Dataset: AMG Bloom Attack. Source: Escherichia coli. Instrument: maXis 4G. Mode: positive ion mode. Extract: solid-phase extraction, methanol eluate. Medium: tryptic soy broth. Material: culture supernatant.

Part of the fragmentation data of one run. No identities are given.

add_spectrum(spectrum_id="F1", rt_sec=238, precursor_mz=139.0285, Mz=[78.988,81.018,108.023,109.030,110.033,111.045,118.968,119.993,121.024,121.922,139.027], rel_int=[2,2,8,11,2,3,2,3,18,2,100])

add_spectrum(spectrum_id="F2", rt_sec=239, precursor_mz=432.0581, Mz=[83.018,84.009,84.990,91.015,110.023,110.998,119.036,123.017,131.006,135.024,137.999,144.986,166.020,179.007,200.883,226.001,236.075,254.977,257.005,268.958,290.029,309.984,347.063,358.827,388.915,406.985,415.038,416.030], rel_int=[10,13,10,20,14,14,100,12,10,59,10,13,14,11,14,11,10,15,15,17,14,13,14,21,15,14,11,22])

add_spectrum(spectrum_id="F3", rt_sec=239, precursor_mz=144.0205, Mz=[84.924,103.009,115.913,117.021,121.916,121.968,126.043,129.003,129.965,131.991,134.953,144.021], rel_int=[2,2,2,3,2,2,1,1,2,2,2,100])

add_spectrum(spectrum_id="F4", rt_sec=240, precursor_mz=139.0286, Mz=[80.016,94.027,96.000,98.927,109.031,110.020,110.038,110.927,111.041,121.025,139.028], rel_int=[3,4,5,3,11,5,5,3,8,41,100])

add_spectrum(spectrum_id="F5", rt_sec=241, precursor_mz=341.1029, Mz=[81.035,83.053,87.019,88.001,93.028,95.044,97.057,107.045,109.052,111.041,111.071,114.040,115.983,121.047,121.938,130.011,133.005,134.007,191.098,209.104,236.916,257.028,278.100,296.102,316.966,319.064,324.083,325.087], rel_int=[10,5,24,47,7,3,3,6,3,4,5,3,3,6,3,15,100,6,6,9,3,3,4,6,5,4,18,5])

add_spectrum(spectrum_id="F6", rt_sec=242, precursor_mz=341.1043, Mz=[79.013,85.013,85.028,86.066,87.017,88.000,107.037,121.052,133.006,134.019,139.994,146.053,147.058,147.995,154.015,159.970,176.935,192.102,196.898,197.991,221.991,245.949,269.014,296.101,296.985,316.972,324.084,325.078], rel_int=[16,13,15,12,28,54,13,20,100,11,15,17,12,12,14,11,13,12,18,14,11,14,17,22,16,12,39,13])

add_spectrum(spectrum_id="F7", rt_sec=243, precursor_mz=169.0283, Mz=[98.013,106.920,113.057,114.046,121.023,124.035,126.038,138.036,141.037,147.957,151.024,153.897], rel_int=[41,43,100,23,36,36,32,47,36,53,68,28])

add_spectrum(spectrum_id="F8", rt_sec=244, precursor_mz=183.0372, Mz=[86.055,97.024,98.936,112.065,120.030,123.041,126.964,133.017,135.035,138.005,140.018,140.060,140.933,147.033,154.043,155.052,156.005,164.004,165.032,181.030,183.037], rel_int=[20,23,15,19,28,35,19,17,18,15,18,35,15,12,17,23,46,19,35,17,100])

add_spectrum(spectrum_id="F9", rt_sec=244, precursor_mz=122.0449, Mz=[97.963,105.024,106.025,122.048], rel_int=[9,100,11,24])

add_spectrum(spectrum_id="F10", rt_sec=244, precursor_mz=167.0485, Mz=[84.923,96.989,102.928,107.999,111.991,120.026,121.051,122.045,123.037,124.039,125.018,133.025,133.935,137.051,137.925,138.022,139.066,141.055,143.937,149.994,150.020,151.066,161.927,164.008,167.048], rel_int=[49,7,10,9,18,17,13,7,12,18,10,12,13,13,10,8,31,11,31,9,6,7,5,11,100])

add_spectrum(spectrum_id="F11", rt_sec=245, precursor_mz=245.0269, Mz=[86.059,86.079,98.023,110.032,115.005,120.031,124.023,132.948,133.011,144.956,145.969,147.053,147.926,154.008,171.024,177.926,184.001,185.053,189.067,203.996,216.999,217.045,218.045,226.991,234.040,241.998,243.009,245.026], rel_int=[15,15,20,18,20,62,10,10,10,14,11,10,10,35,10,10,10,11,10,10,16,10,14,11,17,15,12,100])

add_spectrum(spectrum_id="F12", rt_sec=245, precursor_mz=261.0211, Mz=[77.006,91.015,98.019,106.891,107.008,114.009,115.002,130.009,136.019,142.073,144.022,151.066,153.999,155.023,156.015,174.862,190.880,202.998,203.997,217.990,219.013,232.000,233.923,242.994,245.006,247.975,250.964,261.017], rel_int=[6,9,16,6,26,7,6,7,7,8,100,13,6,10,10,10,7,8,6,6,6,6,7,18,21,13,6,45])

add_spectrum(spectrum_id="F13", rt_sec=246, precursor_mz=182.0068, Mz=[74.944,93.017,104.988,105.030,108.010,112.944,127.069,130.924,133.020,138.009,138.032,147.035,148.915,150.983,151.004,153.077,155.059,156.003,161.987,163.022,164.003,164.969,165.002,165.029,176.857,182.006], rel_int=[7,7,5,10,5,7,11,5,5,15,5,4,6,7,6,34,16,6,5,15,16,8,7,5,4,100])

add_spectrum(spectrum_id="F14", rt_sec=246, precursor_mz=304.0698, Mz=[102.014,104.010,105.014,106.005,115.023,119.037,121.053,132.976,137.072,139.999,149.995,151.000,151.991,155.077,156.011,166.956,167.983,179.007,180.102,181.965,185.053,211.107,256.088,257.090,258.087,261.014,263.000,278.027], rel_int=[7,28,5,3,3,3,3,24,2,2,100,16,7,10,2,6,3,3,6,3,3,4,20,5,9,3,3,3])

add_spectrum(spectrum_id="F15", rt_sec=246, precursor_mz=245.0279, Mz=[87.060,98.019,120.032,125.024,148.020,154.010,155.997,160.948,165.988,172.982,181.022,181.086,196.043,198.051,198.912,208.946,213.972,214.900,220.762,228.002,232.928,245.025], rel_int=[9,10,59,8,18,32,9,15,10,10,10,9,15,10,8,11,7,10,9,9,8,100])

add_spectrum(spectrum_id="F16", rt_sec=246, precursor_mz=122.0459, Mz=[77.005,94.986,105.026], rel_int=[4,10,100])

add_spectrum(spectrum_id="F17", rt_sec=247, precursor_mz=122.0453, Mz=[89.962,93.008,105.027,106.032,119.924,122.044], rel_int=[13,9,100,11,12,48])

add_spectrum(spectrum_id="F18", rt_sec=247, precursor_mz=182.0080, Mz=[95.010,98.942,107.905,121.029,123.043,125.026,125.057,126.921,131.924,137.046,138.018,141.901,145.017,153.044,153.077,156.004,156.072,158.903,158.951,159.927,159.965,160.962,163.050,163.855,164.007,164.988,168.989,182.010], rel_int=[16,12,17,12,27,15,10,11,11,15,12,11,10,18,83,24,11,9,9,16,12,9,15,11,11,9,11,100])

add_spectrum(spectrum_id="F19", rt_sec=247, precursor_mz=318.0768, Mz=[79.023,81.034,103.008,120.031,121.035,130.979,130.996,135.063,137.984,142.951,146.969,156.988,158.000,166.018,167.024,168.950,209.987,226.959,234.976,242.966,256.026,256.974,264.063,273.998,288.017,288.981,313.963,314.952], rel_int=[6,4,4,100,14,5,4,23,6,6,7,3,3,77,9,5,4,4,3,6,6,4,3,6,4,3,3,4])

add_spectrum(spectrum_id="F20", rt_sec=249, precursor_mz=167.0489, Mz=[84.925,102.926,108.001,110.997,113.049,120.974,125.021,125.937,135.038,136.041,138.075,139.032,139.066,140.067,143.939,148.902,151.999,161.938,162.990,167.050], rel_int=[40,9,11,6,8,9,7,6,8,11,8,9,16,9,20,7,10,11,7,100])

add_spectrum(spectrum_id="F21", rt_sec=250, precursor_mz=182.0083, Mz=[84.018,86.064,97.061,112.907,113.022,118.947,123.041,124.024,131.018,132.011,135.949,136.056,138.026,145.001,147.035,147.191,150.943,153.076,155.054,156.059,158.019,158.847,163.021,164.000,165.037,166.044,176.941,182.007], rel_int=[10,6,8,5,7,6,8,5,6,5,8,8,7,6,7,12,9,26,15,7,9,5,6,8,17,7,5,100])

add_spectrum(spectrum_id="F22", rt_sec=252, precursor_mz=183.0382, Mz=[84.923,86.059,98.942,122.022,123.042,127.073,130.006,138.033,140.053,141.903,143.021,145.987,153.039,153.078,155.051,156.055,158.923,159.912,163.996,165.097,171.909,183.039], rel_int=[19,35,25,17,15,54,26,22,26,16,9,25,17,17,53,32,22,12,35,25,19,100])

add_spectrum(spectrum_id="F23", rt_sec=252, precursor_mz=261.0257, Mz=[91.016,97.930,98.019,112.043,118.017,120.003,130.012,130.027,136.021,137.026,143.019,144.022,145.028,146.984,148.949,153.001,154.014,155.022,157.001,166.999,190.001,194.953,207.995,219.001,233.072,245.010,245.035,250.023], rel_int=[7,7,13,6,6,6,9,9,23,10,10,100,10,6,6,5,6,13,5,7,6,7,7,9,6,9,7,8])

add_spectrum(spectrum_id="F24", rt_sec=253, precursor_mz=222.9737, Mz=[127.948,132.919,145.026,149.170,150.028,160.037,161.990,168.969,176.953,180.014,180.994,182.899,185.950,190.924,196.895,197.043,206.952,208.927,209.927,220.985,222.973], rel_int=[23,15,12,21,14,18,19,19,17,25,25,19,11,38,31,14,19,68,19,37,100])

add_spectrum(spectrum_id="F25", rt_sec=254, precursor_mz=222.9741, Mz=[86.059,95.045,102.068,114.962,127.022,129.012,130.875,132.912,148.976,151.027,158.026,159.983,191.965,194.958,196.900,197.046,206.950,208.926,222.974], rel_int=[36,36,20,36,28,52,56,33,21,38,33,51,51,52,36,26,38,36,100])

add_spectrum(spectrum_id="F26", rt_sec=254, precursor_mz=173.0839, Mz=[75.013,83.050,85.063,88.012,89.023,91.020,95.045,97.028,98.961,101.017,103.032,117.044,123.039,125.086,134.005,148.966,153.066,156.995,161.007,167.961,173.083], rel_int=[23,7,7,7,88,7,5,7,12,26,77,28,6,4,9,10,7,10,14,7,100])

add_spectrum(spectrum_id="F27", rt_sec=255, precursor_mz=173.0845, Mz=[75.013,81.037,84.927,85.066,89.023,90.029,96.050,103.035,103.989,117.040,117.982,145.066,149.882,149.954,152.008,155.075,161.003,162.998,170.010,171.072,173.083], rel_int=[10,13,8,9,55,9,11,94,10,15,6,19,6,10,13,10,10,13,6,9,100])

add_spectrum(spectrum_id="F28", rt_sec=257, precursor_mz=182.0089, Mz=[84.926,97.062,110.029,111.046,123.033,123.975,126.018,130.924,132.017,136.974,138.002,138.024,138.965,139.033,140.016,142.921,151.903,153.076,155.058,156.003,159.895,163.019,164.005,165.014,165.036,167.981,169.002,182.008], rel_int=[8,9,10,8,6,7,6,11,8,8,7,8,8,6,17,7,6,20,14,6,14,6,20,10,20,6,10,100])

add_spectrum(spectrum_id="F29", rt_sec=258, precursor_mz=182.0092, Mz=[86.062,98.942,105.021,110.027,119.912,121.031,122.012,122.038,127.073,138.006,138.020,139.017,139.036,140.025,140.886,147.033,148.901,153.074,153.986,154.075,155.056,162.997,164.001,165.002,167.990,168.988,175.960,182.011], rel_int=[5,5,5,6,9,8,7,6,20,8,7,6,6,5,9,17,7,25,7,5,24,5,7,6,9,14,10,100])

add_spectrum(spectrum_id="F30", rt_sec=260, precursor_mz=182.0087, Mz=[86.051,99.014,109.032,110.025,110.991,111.011,111.045,122.992,123.039,127.073,136.024,136.039,138.014,140.018,144.008,151.999,153.039,153.079,155.056,156.049,156.080,159.907,160.008,163.019,164.000,166.002,168.989,182.008], rel_int=[8,9,10,12,7,12,11,9,10,9,12,8,15,8,9,8,9,51,8,10,17,8,8,9,14,11,11,100])
